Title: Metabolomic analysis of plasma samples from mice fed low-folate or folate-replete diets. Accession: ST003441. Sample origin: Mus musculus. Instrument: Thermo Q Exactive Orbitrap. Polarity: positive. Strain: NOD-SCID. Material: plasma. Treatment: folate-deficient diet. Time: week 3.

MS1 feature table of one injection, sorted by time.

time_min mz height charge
2.95 275.105 9.4e4 -
2.97 251.102 7.5e5 1
2.97 208.154 3.3e5 -
2.97 136.022 2.4e5 -
2.97 87.623 1.1e5 -
2.97 147.984 1.1e5 -
2.97 836.543 9.4e4 -
2.99 402.211 6.1e5 1
2.99 180.066 5.1e5 -
2.99 80.049 2.2e5 -
2.99 181.061 1.9e5 -
2.99 155.082 1.9e5 -
2.99 191.053 1.8e5 -
2.99 258.170 1.2e5 -
2.99 212.011 1.1e5 -
2.99 79.021 1.1e5 -
2.99 162.055 1.0e5 -
2.99 164.082 1.0e5 -
2.99 267.144 1.0e5 -
2.99 213.160 1.0e5 -
2.99 170.081 9.8e4 -
2.99 219.123 9.2e4 -
3.01 127.050 6.5e5 -
3.01 235.119 6.2e5 -
3.01 369.351 6.1e5 1
3.01 105.033 3.9e5 -
3.01 118.065 3.4e5 -
3.01 297.154 1.3e5 -
3.01 174.058 1.3e5 -
3.01 265.118 1.3e5 -
3.03 124.052 5.3e5 -
3.03 314.180 2.4e5 -
3.03 137.043 1.8e5 -
3.03 281.157 1.6e5 -
3.03 225.110 1.3e5 -
3.03 138.055 1.2e5 -
3.03 79.041 1.1e5 -
3.03 212.128 1.1e5 -
3.03 146.063 1.1e5 -
3.03 380.173 1.0e5 -
3.03 228.123 1.0e5 -
3.03 157.097 1.0e5 -
3.03 231.113 8.8e4 -
3.05 144.066 7.3e5 -
3.05 200.083 2.1e5 -
3.05 123.020 2.1e5 -
3.05 229.119 1.9e5 -
3.05 216.123 8.9e4 -
3.05 284.170 8.6e4 -
3.07 192.069 5.3e5 -
3.07 177.066 3.9e5 -
3.07 175.048 1.8e5 -
3.07 296.149 1.1e5 -
3.07 394.188 9.9e4 -
3.07 149.096 9.8e4 -
3.07 135.055 9.7e4 -
3.09 280.154 7.9e5 -
3.09 86.060 5.7e5 -
3.09 150.058 5.4e5 -
3.09 269.089 1.8e5 -
3.09 84.396 1.6e5 -
3.09 264.123 1.6e5 -
3.09 135.081 1.3e5 -
3.09 87.175 1.1e5 -
3.09 229.199 9.6e4 -
3.09 237.123 9.5e4 -
3.11 270.315 8.5e5 -
3.11 220.108 3.4e5 -
3.11 277.118 1.9e5 -
3.11 97.040 1.2e5 -
3.11 244.191 8.7e4 -
3.13 201.102 7.0e5 -
3.13 152.107 1.4e5 -
3.13 744.552 1.1e5 -
3.15 159.092 4.0e5 -
3.15 179.104 2.5e5 -
3.15 125.096 2.2e5 -
3.15 171.121 1.8e5 -
3.15 239.175 1.3e5 -
3.15 96.044 9.9e4 -
3.15 230.101 9.7e4 -
3.15 212.128 8.5e4 -
3.17 188.071 6.0e5 1
3.17 192.087 4.7e5 -
3.17 229.097 3.3e5 -
3.17 205.097 3.2e5 -
3.17 157.170 3.2e5 -
3.17 212.103 2.6e5 -
3.17 140.034 2.2e5 -
3.17 176.118 2.1e5 -
3.17 122.060 1.2e5 -
3.17 220.137 1.2e5 -
3.17 445.165 1.0e5 -
3.19 85.076 6.1e5 -
3.19 259.108 9.6e4 -
3.21 186.113 1.2e5 -
3.21 272.186 1.1e5 -
3.23 114.091 9.2e5 -
3.23 124.112 4.1e5 -
3.23 228.232 2.1e5 -
3.23 155.070 1.2e5 -
3.23 153.055 1.1e5 -
3.23 455.178 9.5e4 -
3.25 154.086 8.9e5 1
3.25 101.060 8.9e5 -
3.25 142.123 5.9e5 -
3.25 212.087 3.4e5 -
3.25 250.093 2.2e5 -
3.25 153.091 2.0e5 -
3.25 126.055 1.5e5 -
3.25 84.396 1.4e5 -
3.25 146.081 1.4e5 -
3.25 176.092 1.4e5 -
3.25 143.082 1.3e5 -
3.25 441.224 1.1e5 -
3.25 209.129 1.1e5 -
3.25 232.118 9.7e4 -
3.27 271.319 1.7e5 -
3.27 270.154 1.4e5 -
3.31 128.071 1.0e6 -
3.31 188.128 4.1e5 -
3.31 253.128 3.0e5 -
3.31 210.110 1.3e5 -
3.31 138.066 1.1e5 -
3.33 223.118 2.5e5 -
3.33 212.178 1.6e5 -
3.33 242.223 1.5e5 -
3.33 149.071 1.5e5 -
3.33 199.108 1.0e5 -
3.35 188.092 1.6e5 -
3.35 903.818 1.0e5 -
3.35 282.191 1.0e5 -
3.39 273.144 8.9e4 -
3.41 263.102 3.6e5 -
3.41 244.154 1.5e5 -
3.41 391.157 1.2e5 -
3.41 205.107 9.5e4 -
3.41 90.177 8.6e4 -
3.43 122.071 2.4e5 -
3.43 140.082 2.4e5 -
3.43 125.082 1.7e5 -
3.43 85.028 1.1e5 -
3.43 163.098 1.1e5 -
3.43 184.097 9.9e4 -
3.43 170.081 9.4e4 -
3.45 190.071 1.8e5 -
3.45 248.029 1.0e5 -
3.45 204.066 9.8e4 -
3.47 167.082 2.9e5 -
3.47 182.085 1.1e5 -
3.47 896.767 8.8e4 -
3.49 185.092 1.0e6 1
3.49 211.144 4.7e5 1
3.49 84.508 1.7e5 -
3.49 285.084 1.5e5 -
3.49 873.771 1.1e5 -
3.49 186.076 9.1e4 -
3.51 112.051 8.5e5 -
3.51 233.092 6.9e5 1
3.51 130.065 5.6e5 -
3.51 156.063 3.3e5 -
3.51 114.128 2.5e5 -
3.51 263.139 1.7e5 -
3.51 84.396 1.1e5 -
3.51 210.113 1.0e5 -
3.51 864.575 9.7e4 -
3.51 84.620 8.6e4 -
3.53 88.076 1.0e6 -
3.53 127.039 6.2e5 -
3.53 195.076 3.9e5 -
3.53 242.284 2.1e5 -
3.55 160.133 6.5e5 -
3.55 405.199 2.2e5 -
3.57 308.085 2.5e5 -
3.57 85.028 2.2e5 -
3.59 232.166 2.4e5 -
3.59 128.082 1.9e5 -
3.59 109.076 1.1e5 -
3.59 115.087 9.0e4 -
3.61 112.051 8.1e5 -
3.61 142.086 3.9e5 -
3.61 212.106 3.2e5 -
3.61 113.071 2.2e5 -
3.61 109.032 1.8e5 -
3.61 181.134 1.0e5 -
3.63 151.061 2.9e5 -
3.63 173.081 2.1e5 -
3.63 84.508 1.8e5 -
3.63 120.044 1.7e5 -
3.63 233.152 1.7e5 -
3.63 233.113 1.7e5 -
3.63 212.128 1.3e5 -
3.63 905.592 1.1e5 -
3.63 99.044 9.9e4 -
3.63 141.066 8.8e4 -
3.63 169.086 8.8e4 -
3.65 212.087 3.4e5 -
3.65 232.145 3.1e5 -
3.65 366.210 1.2e5 -
3.67 212.081 1.4e5 -
